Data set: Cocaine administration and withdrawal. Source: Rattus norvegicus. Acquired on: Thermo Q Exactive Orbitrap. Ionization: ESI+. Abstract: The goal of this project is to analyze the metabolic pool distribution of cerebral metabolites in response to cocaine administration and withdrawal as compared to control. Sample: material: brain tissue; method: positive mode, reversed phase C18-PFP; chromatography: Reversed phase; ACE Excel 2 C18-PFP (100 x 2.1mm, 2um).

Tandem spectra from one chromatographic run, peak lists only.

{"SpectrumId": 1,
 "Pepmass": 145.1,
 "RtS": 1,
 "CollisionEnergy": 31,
 "peak_list": [[85.2,1.00],[127.0,0.51],[86.2,0.07],[103.1,0.05],[99.2,0.04]]}

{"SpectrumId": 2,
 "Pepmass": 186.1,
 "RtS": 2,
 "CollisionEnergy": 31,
 "peak_list": [[170.0,1.00],[167.1,0.74],[169.1,0.59],[110.1,0.54],[168.3,0.36],[143.0,0.20],[139.2,0.16],[123.2,0.15],[157.1,0.15],[104.2,0.12],[120.1,0.11],[140.2,0.10],[95.2,0.10],[151.2,0.10],[77.1,0.07],[111.2,0.06],[158.2,0.06],[149.1,0.06]]}

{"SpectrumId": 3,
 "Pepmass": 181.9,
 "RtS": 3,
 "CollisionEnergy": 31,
 "peak_list": [[134.2,1.00],[133.2,0.52],[135.1,0.41],[164.1,0.26],[163.2,0.15],[138.1,0.12],[154.1,0.11],[136.1,0.07],[153.1,0.06],[165.1,0.04],[162.0,0.03],[139.2,0.03]]}

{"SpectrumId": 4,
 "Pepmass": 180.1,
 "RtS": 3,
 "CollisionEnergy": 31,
 "peak_list": [[163.1,1.00],[134.1,0.58],[133.2,0.55],[162.2,0.41],[152.1,0.23],[135.1,0.15],[138.2,0.14],[161.2,0.10],[151.0,0.08],[132.2,0.07],[145.1,0.04],[105.1,0.03],[123.1,0.03]]}

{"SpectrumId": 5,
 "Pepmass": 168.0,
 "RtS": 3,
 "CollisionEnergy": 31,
 "peak_list": [[150.0,1.00],[149.1,0.55],[151.2,0.51],[121.1,0.48],[139.2,0.32],[140.1,0.32],[122.1,0.22],[123.1,0.15],[125.1,0.12],[107.1,0.12],[126.1,0.12],[109.2,0.09],[131.1,0.06],[138.3,0.06],[124.1,0.06],[141.2,0.05],[108.2,0.04],[105.2,0.04]]}

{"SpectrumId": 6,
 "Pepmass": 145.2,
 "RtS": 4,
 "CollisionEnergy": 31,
 "peak_list": [[85.1,1.00],[127.1,0.49],[86.2,0.07],[103.2,0.05],[99.1,0.04]]}

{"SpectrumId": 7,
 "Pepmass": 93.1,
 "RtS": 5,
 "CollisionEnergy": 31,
 "peak_list": [[75.1,1.00],[57.1,0.20]]}

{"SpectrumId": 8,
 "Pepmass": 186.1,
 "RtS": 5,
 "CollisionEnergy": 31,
 "peak_list": [[170.0,1.00],[169.1,0.70],[167.1,0.59],[110.1,0.54],[168.3,0.38],[143.0,0.22],[157.1,0.15],[120.1,0.14],[123.1,0.13],[139.2,0.11],[104.2,0.11],[95.1,0.10],[151.2,0.09],[140.2,0.07],[77.2,0.07],[138.2,0.06],[149.2,0.05],[126.2,0.05]]}

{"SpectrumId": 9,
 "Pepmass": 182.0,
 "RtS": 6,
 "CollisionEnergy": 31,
 "peak_list": [[134.2,1.00],[133.1,0.48],[135.1,0.41],[164.1,0.25],[163.3,0.13],[138.2,0.11],[154.2,0.10],[136.2,0.04],[153.2,0.04],[165.1,0.04],[162.0,0.03]]}

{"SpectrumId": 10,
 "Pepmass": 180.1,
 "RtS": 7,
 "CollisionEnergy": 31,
 "peak_list": [[163.1,1.00],[133.1,0.46],[134.1,0.42],[162.1,0.40],[152.1,0.23],[138.2,0.16],[161.0,0.14],[135.1,0.13],[151.0,0.13],[132.2,0.06],[164.2,0.04],[123.2,0.04],[145.2,0.04],[105.1,0.04],[137.0,0.03]]}

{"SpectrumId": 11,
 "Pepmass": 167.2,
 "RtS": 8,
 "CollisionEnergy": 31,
 "peak_list": [[121.2,1.00],[149.1,0.78],[120.1,0.53],[139.1,0.45],[150.1,0.23],[148.4,0.19],[123.1,0.15],[107.2,0.13],[138.2,0.13],[125.1,0.11],[124.1,0.09],[140.2,0.09],[105.0,0.09],[135.2,0.08],[109.2,0.07],[110.5,0.05],[95.2,0.04],[122.1,0.04]]}

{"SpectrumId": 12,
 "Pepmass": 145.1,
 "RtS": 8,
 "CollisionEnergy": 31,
 "peak_list": [[85.1,1.00],[127.1,0.51],[103.2,0.05],[86.1,0.05],[99.1,0.05]]}

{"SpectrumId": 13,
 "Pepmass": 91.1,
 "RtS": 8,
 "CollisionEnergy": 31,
 "peak_list": [[73.1,1.00]]}

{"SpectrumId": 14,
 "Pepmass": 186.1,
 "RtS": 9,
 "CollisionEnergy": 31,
 "peak_list": [[170.1,1.00],[167.1,0.56],[110.1,0.47],[169.1,0.46],[168.3,0.32],[142.9,0.19],[157.1,0.14],[120.1,0.14],[123.2,0.12],[139.1,0.12],[151.2,0.09],[104.1,0.09],[95.1,0.08],[140.2,0.07],[77.1,0.05],[111.1,0.05],[158.2,0.04],[149.1,0.04]]}

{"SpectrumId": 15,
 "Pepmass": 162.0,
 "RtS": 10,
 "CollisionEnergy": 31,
 "peak_list": [[144.0,1.00],[143.1,0.45],[145.1,0.38],[119.1,0.31],[132.0,0.25],[117.0,0.18],[105.2,0.12],[87.1,0.11],[133.2,0.11],[130.0,0.11],[116.1,0.10],[134.1,0.10],[115.2,0.10],[146.0,0.08],[131.2,0.08],[73.2,0.07],[125.1,0.07],[121.1,0.06]]}

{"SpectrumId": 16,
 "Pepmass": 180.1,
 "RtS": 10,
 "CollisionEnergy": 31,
 "peak_list": [[163.1,1.00],[134.2,0.63],[133.1,0.48],[162.1,0.40],[152.2,0.21],[135.2,0.18],[138.3,0.16],[161.3,0.13],[151.0,0.08],[132.3,0.05],[145.1,0.04],[164.4,0.04],[123.1,0.04],[105.1,0.03]]}

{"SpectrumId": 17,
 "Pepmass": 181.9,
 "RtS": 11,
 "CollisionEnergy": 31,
 "peak_list": [[134.1,1.00],[133.2,0.56],[135.1,0.44],[164.0,0.25],[163.2,0.16],[138.2,0.12],[154.2,0.10],[136.1,0.06],[165.1,0.04],[162.0,0.03],[123.1,0.03]]}

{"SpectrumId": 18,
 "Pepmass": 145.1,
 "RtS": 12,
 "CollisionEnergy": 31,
 "peak_list": [[85.1,1.00],[127.0,0.53],[86.1,0.06],[103.1,0.05],[99.1,0.05]]}

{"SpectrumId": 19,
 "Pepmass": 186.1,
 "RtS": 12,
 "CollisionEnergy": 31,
 "peak_list": [[170.0,1.00],[167.1,0.66],[169.1,0.60],[110.1,0.48],[168.3,0.37],[142.9,0.18],[157.2,0.16],[139.1,0.14],[123.2,0.12],[120.1,0.11],[95.1,0.11],[151.1,0.10],[104.1,0.10],[140.1,0.09],[158.2,0.07],[77.1,0.07],[149.1,0.05],[111.1,0.05]]}

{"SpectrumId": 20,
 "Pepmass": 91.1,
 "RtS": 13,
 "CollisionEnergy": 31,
 "peak_list": [[73.1,1.00],[72.5,0.13]]}

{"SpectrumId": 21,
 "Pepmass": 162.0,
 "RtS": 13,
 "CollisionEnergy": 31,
 "peak_list": [[144.0,1.00],[145.1,0.54],[143.0,0.41],[119.1,0.35],[132.1,0.23],[133.1,0.18],[117.1,0.18],[105.1,0.16],[115.2,0.14],[134.1,0.14],[116.1,0.13],[87.2,0.12],[146.0,0.11],[121.1,0.10],[130.0,0.10],[135.2,0.09],[113.2,0.08],[102.0,0.07]]}

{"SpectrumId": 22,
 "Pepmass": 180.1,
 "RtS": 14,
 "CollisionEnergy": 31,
 "peak_list": [[163.1,1.00],[134.1,0.60],[133.1,0.48],[162.0,0.47],[152.2,0.24],[138.1,0.16],[135.1,0.15],[161.1,0.14],[151.0,0.10],[132.2,0.06],[105.1,0.06],[145.1,0.05],[123.2,0.04],[165.1,0.03]]}

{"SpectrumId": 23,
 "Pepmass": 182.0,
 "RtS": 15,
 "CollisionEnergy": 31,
 "peak_list": [[134.1,1.00],[133.2,0.48],[135.2,0.41],[164.0,0.26],[163.2,0.10],[138.2,0.10],[154.2,0.10],[136.1,0.05],[165.1,0.05],[153.1,0.04],[162.1,0.04],[139.2,0.03]]}

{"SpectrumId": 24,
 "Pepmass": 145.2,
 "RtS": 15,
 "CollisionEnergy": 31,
 "peak_list": [[85.1,1.00],[127.1,0.51],[86.1,0.06],[103.2,0.05],[99.2,0.04]]}

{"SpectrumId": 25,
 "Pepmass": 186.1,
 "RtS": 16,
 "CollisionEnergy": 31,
 "peak_list": [[170.1,1.00],[169.1,0.57],[167.1,0.53],[110.1,0.47],[168.3,0.43],[157.1,0.18],[139.1,0.14],[120.1,0.14],[143.1,0.14],[123.1,0.13],[104.1,0.11],[151.2,0.08],[95.2,0.08],[77.1,0.07],[140.1,0.07],[111.2,0.06],[149.2,0.05],[158.2,0.05]]}

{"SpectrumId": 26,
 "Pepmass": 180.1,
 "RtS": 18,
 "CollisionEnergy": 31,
 "peak_list": [[163.1,1.00],[162.1,0.41],[133.1,0.41],[134.2,0.40],[152.1,0.23],[138.2,0.16],[135.1,0.11],[161.1,0.11],[151.0,0.10],[145.1,0.06],[132.1,0.05],[105.1,0.04],[137.1,0.04],[165.1,0.03]]}

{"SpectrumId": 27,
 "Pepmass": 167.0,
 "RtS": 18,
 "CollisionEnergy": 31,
 "peak_list": [[149.1,1.00],[121.1,0.92],[120.1,0.83],[139.2,0.42],[138.1,0.27],[123.1,0.18],[107.1,0.17],[148.0,0.17],[150.1,0.14],[125.2,0.13],[105.1,0.13],[135.1,0.08],[81.2,0.07],[124.3,0.07],[109.1,0.06],[130.2,0.06],[111.2,0.05],[136.1,0.05]]}

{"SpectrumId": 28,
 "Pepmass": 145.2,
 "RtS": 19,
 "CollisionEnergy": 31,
 "peak_list": [[85.1,1.00],[127.0,0.49],[86.2,0.07],[103.1,0.05],[99.0,0.04]]}

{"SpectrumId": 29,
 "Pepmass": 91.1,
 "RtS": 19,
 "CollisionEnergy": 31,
 "peak_list": [[73.1,1.00]]}

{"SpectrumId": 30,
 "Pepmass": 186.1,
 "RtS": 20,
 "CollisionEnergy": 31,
 "peak_list": [[170.1,1.00],[167.1,0.53],[169.1,0.50],[110.0,0.42],[168.3,0.31],[120.1,0.15],[143.1,0.15],[157.1,0.15],[123.1,0.14],[139.1,0.11],[151.1,0.11],[104.1,0.09],[95.2,0.08],[140.1,0.06],[125.1,0.05],[111.1,0.05],[158.2,0.05],[149.2,0.05]]}

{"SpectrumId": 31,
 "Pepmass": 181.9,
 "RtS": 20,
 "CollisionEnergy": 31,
 "peak_list": [[134.1,1.00],[133.1,0.48],[135.1,0.39],[164.0,0.29],[138.1,0.15],[163.1,0.14],[154.2,0.10],[136.1,0.06],[153.1,0.04],[165.2,0.04],[139.2,0.03]]}

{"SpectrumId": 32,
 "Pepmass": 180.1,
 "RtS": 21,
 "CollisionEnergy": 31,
 "peak_list": [[163.1,1.00],[134.1,0.76],[133.1,0.61],[162.1,0.42],[152.1,0.28],[135.1,0.20],[138.2,0.17],[161.2,0.13],[151.0,0.10],[132.3,0.09],[145.0,0.04],[164.1,0.04],[165.1,0.04],[105.2,0.03],[123.1,0.03]]}

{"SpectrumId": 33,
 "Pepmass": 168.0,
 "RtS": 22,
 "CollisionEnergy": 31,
 "peak_list": [[150.0,1.00],[121.1,0.63],[149.1,0.53],[151.1,0.43],[139.1,0.30],[140.2,0.23],[122.1,0.22],[123.1,0.14],[125.1,0.12],[107.1,0.12],[126.1,0.08],[135.1,0.07],[124.1,0.07],[105.0,0.05],[141.2,0.04],[111.3,0.04],[95.2,0.04],[138.1,0.04]]}

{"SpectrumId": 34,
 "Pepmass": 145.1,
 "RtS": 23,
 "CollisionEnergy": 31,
 "peak_list": [[85.1,1.00],[127.1,0.48],[86.2,0.06],[103.1,0.05],[99.2,0.04]]}

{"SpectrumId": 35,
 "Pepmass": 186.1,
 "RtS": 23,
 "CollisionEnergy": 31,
 "peak_list": [[170.0,1.00],[167.1,0.63],[169.1,0.63],[110.1,0.47],[168.3,0.43],[143.0,0.15],[123.2,0.13],[120.1,0.13],[151.1,0.13],[139.1,0.12],[157.1,0.12],[140.2,0.09],[104.1,0.09],[95.1,0.08],[77.1,0.06],[149.0,0.05],[150.1,0.05],[158.2,0.05]]}

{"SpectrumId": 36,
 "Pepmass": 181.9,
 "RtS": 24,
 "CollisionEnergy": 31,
 "peak_list": [[134.2,1.00],[133.2,0.48],[135.1,0.37],[164.0,0.27],[163.1,0.12],[138.1,0.12],[154.1,0.11],[136.1,0.06],[153.1,0.04],[165.0,0.03]]}

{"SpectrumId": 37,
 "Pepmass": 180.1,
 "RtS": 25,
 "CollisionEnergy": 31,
 "peak_list": [[163.1,1.00],[134.1,0.71],[133.1,0.52],[162.1,0.44],[152.1,0.22],[135.1,0.20],[138.2,0.17],[161.2,0.14],[151.0,0.07],[164.2,0.05],[132.2,0.05],[145.1,0.04]]}

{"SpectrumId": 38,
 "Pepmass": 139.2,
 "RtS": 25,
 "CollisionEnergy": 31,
 "peak_list": [[121.1,1.00],[83.1,0.08],[95.2,0.08],[93.2,0.04],[81.2,0.04]]}

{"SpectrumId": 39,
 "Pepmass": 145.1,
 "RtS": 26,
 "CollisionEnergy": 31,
 "peak_list": [[85.2,1.00],[127.2,0.49],[86.2,0.06],[103.2,0.05],[99.1,0.04]]}

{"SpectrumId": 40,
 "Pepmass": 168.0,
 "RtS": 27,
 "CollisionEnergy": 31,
 "peak_list": [[150.0,1.00],[149.0,0.56],[151.1,0.41],[121.1,0.36],[139.1,0.28],[140.1,0.23],[122.1,0.21],[123.1,0.14],[125.1,0.13],[107.2,0.13],[124.1,0.07],[105.1,0.06],[126.2,0.06],[109.3,0.05],[135.1,0.05],[138.2,0.04],[131.2,0.04],[136.2,0.03]]}

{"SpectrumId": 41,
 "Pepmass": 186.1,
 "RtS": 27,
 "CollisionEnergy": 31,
 "peak_list": [[170.0,1.00],[169.1,0.51],[167.0,0.49],[110.1,0.39],[168.3,0.35],[142.9,0.19],[157.1,0.14],[120.0,0.13],[123.2,0.11],[95.0,0.10],[139.1,0.09],[104.1,0.09],[151.1,0.08],[77.2,0.07],[149.3,0.05],[140.1,0.05],[111.2,0.05],[125.2,0.04]]}

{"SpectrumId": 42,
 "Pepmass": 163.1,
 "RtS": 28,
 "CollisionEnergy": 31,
 "peak_list": [[107.1,1.00],[89.1,0.31],[132.0,0.21],[145.1,0.20],[117.1,0.16],[146.0,0.14],[134.0,0.13],[105.1,0.06],[131.0,0.06],[144.1,0.05],[101.2,0.05],[118.1,0.05],[135.1,0.05],[147.1,0.04],[119.1,0.03],[121.2,0.03]]}

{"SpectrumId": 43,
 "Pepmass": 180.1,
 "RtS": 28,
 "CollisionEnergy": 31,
 "peak_list": [[163.1,1.00],[134.1,0.61],[133.1,0.48],[162.1,0.42],[138.2,0.21],[152.1,0.19],[135.2,0.13],[161.1,0.09],[151.0,0.09],[164.2,0.04],[132.1,0.04],[145.1,0.04],[105.1,0.04],[137.1,0.03],[147.0,0.03]]}

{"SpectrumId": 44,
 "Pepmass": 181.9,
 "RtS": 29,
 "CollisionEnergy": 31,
 "peak_list": [[134.1,1.00],[133.2,0.49],[135.1,0.43],[164.1,0.23],[138.2,0.17],[163.1,0.13],[154.1,0.09],[136.1,0.07],[153.1,0.04],[162.0,0.04],[139.1,0.04],[123.1,0.03],[165.1,0.03]]}

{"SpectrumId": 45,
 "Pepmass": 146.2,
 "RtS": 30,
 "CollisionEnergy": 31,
 "peak_list": [[129.2,1.00],[72.2,0.51],[75.1,0.26],[85.1,0.22],[112.1,0.13],[127.1,0.10],[86.2,0.05],[136.8,0.04],[128.2,0.04],[58.2,0.03]]}

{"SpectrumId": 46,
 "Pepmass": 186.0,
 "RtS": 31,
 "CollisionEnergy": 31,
 "peak_list": [[170.0,1.00],[167.1,0.58],[169.1,0.54],[110.1,0.42],[168.3,0.32],[142.9,0.18],[139.1,0.12],[104.0,0.12],[157.2,0.12],[120.0,0.10],[123.2,0.10],[151.2,0.09],[95.1,0.08],[111.1,0.08],[140.2,0.07],[77.1,0.06],[158.1,0.05],[149.2,0.05]]}

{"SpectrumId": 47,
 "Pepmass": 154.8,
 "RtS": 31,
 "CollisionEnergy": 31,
 "peak_list": [[136.0,1.00],[137.1,0.95],[109.1,0.44],[110.2,0.23],[127.1,0.19],[126.0,0.19],[95.2,0.15],[108.1,0.15],[145.6,0.14],[93.2,0.10],[123.1,0.08],[113.1,0.08],[111.1,0.07],[138.3,0.06],[99.1,0.05],[112.1,0.05],[96.1,0.05],[97.2,0.05]]}

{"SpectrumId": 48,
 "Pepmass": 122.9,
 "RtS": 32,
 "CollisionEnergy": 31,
 "peak_list": [[81.2,1.00],[95.2,0.65],[105.1,0.44],[79.2,0.38],[114.6,0.28],[57.2,0.23],[67.2,0.20],[94.1,0.17],[104.5,0.15],[93.2,0.10],[123.1,0.09],[92.4,0.06],[113.5,0.06],[100.2,0.05],[106.1,0.03]]}

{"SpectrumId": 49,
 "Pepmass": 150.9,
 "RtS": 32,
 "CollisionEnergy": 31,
 "peak_list": [[133.0,1.00],[107.1,0.19],[132.1,0.17],[109.1,0.12],[123.1,0.12],[126.8,0.04]]}

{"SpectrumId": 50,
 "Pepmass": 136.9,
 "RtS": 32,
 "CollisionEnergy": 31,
 "peak_list": [[118.0,1.00],[119.0,0.36],[108.1,0.22],[95.2,0.21],[81.2,0.18],[109.1,0.15],[117.3,0.11],[93.1,0.09],[91.1,0.07],[103.9,0.05]]}

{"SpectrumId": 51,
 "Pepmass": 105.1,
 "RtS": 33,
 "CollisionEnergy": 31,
 "peak_list": [[87.0,1.00]]}

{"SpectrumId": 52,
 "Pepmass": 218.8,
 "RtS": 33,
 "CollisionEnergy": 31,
 "peak_list": [[200.9,1.00],[218.8,0.06]]}

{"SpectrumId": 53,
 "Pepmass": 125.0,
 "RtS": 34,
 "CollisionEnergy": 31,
 "peak_list": [[115.2,1.00],[85.1,0.15],[97.2,0.13],[98.2,0.08],[106.2,0.08],[81.1,0.06],[84.2,0.05],[107.0,0.05],[103.2,0.04],[82.2,0.03],[91.2,0.03]]}

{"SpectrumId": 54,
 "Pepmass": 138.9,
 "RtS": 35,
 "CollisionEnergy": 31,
 "peak_list": [[121.2,1.00],[129.7,0.59],[95.1,0.18],[111.1,0.17],[109.0,0.16],[83.1,0.13],[93.1,0.12],[110.1,0.11],[120.5,0.11],[122.1,0.10],[81.2,0.06],[101.1,0.05],[94.2,0.05],[69.2,0.05],[97.2,0.05],[117.2,0.04],[96.1,0.04],[112.0,0.03]]}

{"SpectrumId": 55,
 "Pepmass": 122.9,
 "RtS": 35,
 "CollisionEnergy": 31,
 "peak_list": [[81.1,1.00],[95.2,0.47],[123.1,0.36],[105.2,0.33],[79.2,0.30],[104.0,0.17],[57.2,0.12],[94.0,0.07],[67.2,0.07],[101.0,0.07],[96.1,0.06],[103.0,0.06]]}

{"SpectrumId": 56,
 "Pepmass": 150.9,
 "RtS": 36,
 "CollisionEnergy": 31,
 "peak_list": [[133.0,1.00],[132.0,0.93],[123.2,0.69],[127.1,0.62],[107.1,0.58],[109.1,0.31],[93.2,0.14],[122.1,0.12],[104.2,0.11],[105.2,0.10],[118.1,0.09],[134.1,0.09],[95.2,0.05],[103.1,0.03],[91.2,0.03],[108.0,0.03],[81.1,0.03]]}

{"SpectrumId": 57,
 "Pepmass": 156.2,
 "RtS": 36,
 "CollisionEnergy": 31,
 "peak_list": [[110.1,1.00]]}

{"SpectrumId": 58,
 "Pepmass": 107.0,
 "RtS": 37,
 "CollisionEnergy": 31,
 "peak_list": [[89.1,1.00],[106.9,0.13],[88.1,0.12],[79.2,0.09]]}

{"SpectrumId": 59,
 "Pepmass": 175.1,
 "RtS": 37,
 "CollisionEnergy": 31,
 "peak_list": [[158.1,1.00],[157.1,0.77],[116.1,0.54],[60.1,0.47],[130.1,0.41],[112.1,0.06],[70.2,0.06],[114.2,0.05],[140.2,0.03]]}

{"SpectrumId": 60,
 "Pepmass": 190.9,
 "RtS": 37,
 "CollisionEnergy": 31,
 "peak_list": [[122.9,1.00]]}

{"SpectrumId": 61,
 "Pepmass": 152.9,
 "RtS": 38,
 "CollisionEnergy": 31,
 "peak_list": [[124.2,1.00],[125.2,0.56],[137.1,0.30],[135.0,0.29],[110.1,0.23],[134.3,0.23],[143.6,0.23],[109.3,0.22],[136.3,0.19],[56.3,0.16],[85.1,0.12],[111.2,0.09],[101.3,0.08],[122.3,0.07],[95.2,0.06]]}

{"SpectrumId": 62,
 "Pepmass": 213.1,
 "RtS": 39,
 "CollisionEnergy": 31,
 "peak_list": [[196.0,1.00],[195.2,0.19]]}

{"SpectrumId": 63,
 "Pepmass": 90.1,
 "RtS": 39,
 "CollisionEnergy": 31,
 "peak_list": [[72.1,1.00]]}

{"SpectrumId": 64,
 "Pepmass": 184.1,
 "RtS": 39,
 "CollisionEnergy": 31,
 "peak_list": [[86.1,1.00],[125.0,0.26],[60.2,0.13],[87.2,0.05]]}

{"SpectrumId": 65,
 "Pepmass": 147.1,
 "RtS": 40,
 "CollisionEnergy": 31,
 "peak_list": [[130.0,1.00]]}

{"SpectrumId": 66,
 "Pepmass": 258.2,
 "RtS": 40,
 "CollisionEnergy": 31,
 "peak_list": [[104.1,1.00]]}

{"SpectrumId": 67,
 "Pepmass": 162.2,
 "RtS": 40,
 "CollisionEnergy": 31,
 "peak_list": [[103.0,1.00],[60.1,0.93],[102.1,0.29],[85.0,0.07],[104.1,0.03]]}

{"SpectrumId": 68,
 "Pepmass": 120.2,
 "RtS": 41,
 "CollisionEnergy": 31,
 "peak_list": [[102.1,1.00],[74.1,0.98]]}

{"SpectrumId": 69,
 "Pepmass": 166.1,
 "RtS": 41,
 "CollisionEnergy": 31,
 "peak_list": [[75.1,1.00],[149.1,0.74],[74.1,0.36],[147.9,0.07],[131.0,0.07],[56.2,0.05],[102.2,0.04],[120.0,0.03]]}

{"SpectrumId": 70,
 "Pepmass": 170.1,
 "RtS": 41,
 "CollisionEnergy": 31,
 "peak_list": [[78.1,1.00],[152.1,0.80],[74.1,0.36],[72.2,0.31],[151.0,0.10],[56.2,0.07],[153.1,0.07],[79.1,0.05],[134.1,0.04],[102.1,0.03]]}

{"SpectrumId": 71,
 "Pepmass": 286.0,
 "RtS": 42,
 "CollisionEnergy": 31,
 "peak_list": [[268.0,1.00]]}

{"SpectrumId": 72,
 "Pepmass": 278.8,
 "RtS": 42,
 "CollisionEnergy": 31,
 "peak_list": [[260.9,1.00],[243.1,0.15],[221.3,0.11],[204.9,0.04],[145.1,0.03]]}

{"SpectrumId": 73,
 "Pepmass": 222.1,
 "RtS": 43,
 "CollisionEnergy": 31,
 "peak_list": [[204.1,1.00]]}

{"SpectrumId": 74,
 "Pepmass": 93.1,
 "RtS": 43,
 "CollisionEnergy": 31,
 "peak_list": [[75.2,1.00],[57.1,0.07]]}
